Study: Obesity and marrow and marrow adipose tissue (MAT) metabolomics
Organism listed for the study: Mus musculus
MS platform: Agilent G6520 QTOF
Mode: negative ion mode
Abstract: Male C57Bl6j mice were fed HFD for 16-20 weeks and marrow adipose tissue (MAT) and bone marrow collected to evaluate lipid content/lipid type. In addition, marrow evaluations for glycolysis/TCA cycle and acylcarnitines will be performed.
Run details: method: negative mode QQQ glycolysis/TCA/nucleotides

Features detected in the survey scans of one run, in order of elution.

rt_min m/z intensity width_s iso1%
11.73 315.059 1.7e3 7 -
11.75 227.103 3.6e3 49 -
11.75 259.131 1.7e3 16 -
11.75 282.894 1.7e3 56 -
11.77 154.013 3.3e3 20 -
11.77 285.045 2.6e3 16 -
11.78 267.095 2.2e3 21 -
11.78 211.972 1.9e3 16 -
11.78 236.017 1.8e3 21 -
11.80 291.056 1.7e3 29 -
11.82 167.080 1.8e3 28 -
11.83 451.374 2.8e3 31 -
11.83 450.368 2.4e3 32 -
11.83 345.024 1.6e3 13 -
11.85 185.092 1.9e3 47 -
11.90 463.347 3.9e3 37 -
11.93 226.066 2.0e3 10 -
11.96 247.042 2.2e3 5 -
11.96 439.352 2.2e3 19 -
11.96 466.364 1.8e3 38 -
11.98 437.918 1.7e3 29 -
12.00 265.982 2.5e3 18 -
12.01 227.985 3.1e3 22 -
12.01 260.024 2.8e3 13 -
12.01 228.049 2.6e3 13 -
12.01 313.986 2.1e3 29 -
12.03 359.047 3.9e3 13 -
12.03 337.065 3.6e3 11 -
12.03 315.083 3.5e3 11 -
12.03 417.004 2.4e3 14 -
12.03 435.347 2.0e3 34 -
12.03 389.911 1.6e3 28 -
12.05 331.953 2.6e3 25 -
12.05 206.002 2.2e3 23 -
12.05 355.997 1.8e3 27 -
12.06 204.006 6.6e3 23 -
12.06 102.057 4.4e3 24 -
12.06 290.025 2.6e3 29 -
12.06 208.022 2.0e3 30 -
12.06 285.944 1.8e3 24 -
12.06 307.991 1.7e3 24 -
12.08 283.947 2.9e3 25 -
12.08 273.994 2.6e3 28 -
12.08 265.986 2.2e3 18 -
12.11 439.346 2.4e3 34 -
12.13 116.072 2.6e3 223 -
12.13 371.947 1.8e3 32 -
12.25 392.867 2.1e3 11 -
12.26 425.365 4.7e3 26 -
12.28 258.850 2.8e3 124 -
12.28 247.059 1.8e3 12 -
12.28 360.829 1.7e3 11 -
12.28 450.830 1.6e3 37 -
12.31 344.862 2.3e3 15 -
12.38 189.042 1.8e3 45 -
12.38 484.762 1.6e3 16 -
12.41 392.874 2.0e3 18 -
12.45 286.909 3.8e3 6 -
12.45 156.987 1.8e3 14 -
12.46 278.904 1.6e3 23 -
12.48 760.670 1.6e3 21 -
12.49 122.968 6.2e3 37 -
12.49 198.895 5.4e3 51 -
12.49 286.905 3.8e3 8 -
12.49 238.894 3.5e3 19 -
12.49 200.890 2.9e3 123 -
12.49 484.763 2.4e3 26 -
12.49 532.765 2.3e3 15 -
12.49 466.798 2.2e3 16 -
12.49 474.805 2.1e3 13 -
12.49 380.792 1.9e3 33 -
12.51 426.800 2.9e3 46 -
12.51 408.837 2.6e3 32 -
12.51 274.826 2.2e3 52 -
12.51 420.786 2.0e3 17 -
12.51 530.770 1.8e3 40 -
12.51 418.796 1.7e3 34 -
12.51 712.664 1.7e3 22 -
12.51 486.756 1.6e3 20 -
12.53 548.739 2.1e3 47 -
12.53 519.404 1.7e3 21 47
12.53 394.768 1.7e3 8 -
12.53 530.775 1.5e3 10 -
12.54 378.798 2.8e3 45 -
12.54 437.332 2.3e3 28 -
12.54 314.820 1.5e3 34 -
12.54 481.356 1.5e3 63 -
12.56 256.856 4.7e3 49 -
12.56 204.966 3.8e3 19 -
12.56 294.903 2.8e3 32 -
12.56 421.334 2.2e3 38 32
12.56 423.349 1.8e3 63 -
12.56 370.834 1.8e3 25 -
12.56 416.844 1.7e3 33 -
12.58 517.392 4.2e3 18 37
12.58 368.839 3.9e3 43 -
12.58 322.831 2.7e3 51 -
12.58 483.371 2.3e3 16 43
12.58 482.771 2.2e3 45 -
12.58 350.872 2.2e3 37 -
12.58 362.825 2.2e3 10 -
12.58 344.867 2.0e3 40 -
12.58 542.727 1.5e3 40 -
12.59 606.702 1.8e3 33 -
12.59 432.827 1.6e3 8 -
12.59 428.792 1.6e3 40 -
12.61 302.875 4.5e3 55 -
12.63 254.863 2.8e3 34 -
12.63 360.833 2.5e3 22 -
12.63 466.801 1.6e3 25 -
12.64 424.808 2.7e3 27 -
12.64 444.771 1.9e3 48 -
12.66 490.782 2.2e3 11 -
12.66 436.759 1.9e3 47 -
12.66 502.731 1.8e3 30 -
12.66 452.729 1.6e3 36 -
12.68 391.288 5.6e3 14 29
12.68 264.871 3.1e3 72 -
12.68 500.739 2.4e3 62 -
12.68 247.044 2.0e3 24 -
12.68 206.914 1.8e3 50 -
12.68 474.798 1.7e3 26 -
12.68 419.319 1.7e3 53 -
12.68 776.647 1.6e3 20 -
12.69 376.805 2.6e3 45 -
12.69 776.636 1.6e3 17 -
12.69 454.727 1.6e3 44 -
12.71 294.898 1.9e3 13 -
12.71 566.709 1.6e3 38 -
12.73 304.865 2.8e3 18 -
12.73 516.708 2.4e3 16 -
12.73 362.831 1.8e3 20 -
12.73 330.792 1.7e3 20 -
12.74 310.879 4.3e3 56 -
12.74 489.360 3.3e3 16 -
12.74 180.934 3.1e3 14 -
12.76 320.837 4.8e3 66 -
12.76 244.908 4.4e3 75 -
12.78 564.716 2.1e3 51 -
12.79 220.942 3.2e3 33 -
12.79 432.818 1.9e3 20 -
12.81 288.621 2.7e3 18 -
12.83 196.904 3.0e3 63 -
12.83 510.257 2.9e3 12 -
12.83 397.064 2.3e3 16 -
12.83 506.757 2.1e3 31 -
12.83 622.678 1.9e3 53 -
12.83 441.361 1.8e3 12 -
12.83 580.694 1.6e3 15 -
12.84 490.777 1.8e3 14 -
12.86 318.842 4.1e3 25 -
12.86 384.814 3.6e3 86 -
12.86 386.814 2.0e3 7 -
12.86 393.302 1.8e3 26 -
12.86 558.703 1.6e3 44 -
12.88 254.868 2.6e3 12 -
12.88 216.865 2.4e3 72 -
12.88 238.902 2.3e3 10 -
12.88 366.845 2.3e3 68 -
12.88 574.674 1.6e3 46 -
12.88 546.745 1.5e3 45 -
12.89 442.776 3.2e3 67 -
12.89 328.164 3.1e3 12 49
12.89 456.751 1.6e3 13 -
12.93 394.773 2.9e3 63 -
12.93 386.809 2.0e3 50 -
12.93 294.887 1.7e3 9 -
12.94 318.846 4.1e3 15 -
12.94 519.407 1.8e3 20 -
12.94 518.709 1.7e3 62 -
12.98 490.770 1.7e3 39 -
12.98 452.738 1.7e3 30 -
12.99 808.594 1.7e3 33 -
12.99 432.812 1.6e3 10 -
13.03 476.727 2.0e3 10 -
13.04 489.361 3.9e3 11 43
13.04 389.273 1.6e3 25 -
13.06 512.271 4.0e3 10 39
13.06 453.326 2.9e3 23 35
13.06 392.778 2.7e3 42 -
13.06 270.836 2.4e3 33 -
13.06 550.229 2.1e3 10 45
13.06 930.528 1.5e3 31 -
13.08 435.257 3.7e3 11 -
13.08 376.812 2.5e3 43 -
13.08 460.748 2.0e3 67 -
13.08 445.334 1.8e3 32 -
13.09 254.872 2.5e3 16 -
13.09 249.977 2.2e3 53 -
13.09 514.714 2.0e3 34 -
13.09 598.672 1.7e3 7 -
13.11 416.762 2.5e3 16 -
13.11 378.807 1.9e3 7 -
13.11 596.673 1.7e3 10 -
13.11 498.746 1.7e3 13 -
13.11 342.877 1.7e3 4 -
13.13 457.240 4.8e3 10 30
13.13 562.720 1.8e3 46 -
13.13 447.346 1.7e3 13 -
13.17 440.783 2.8e3 61 -
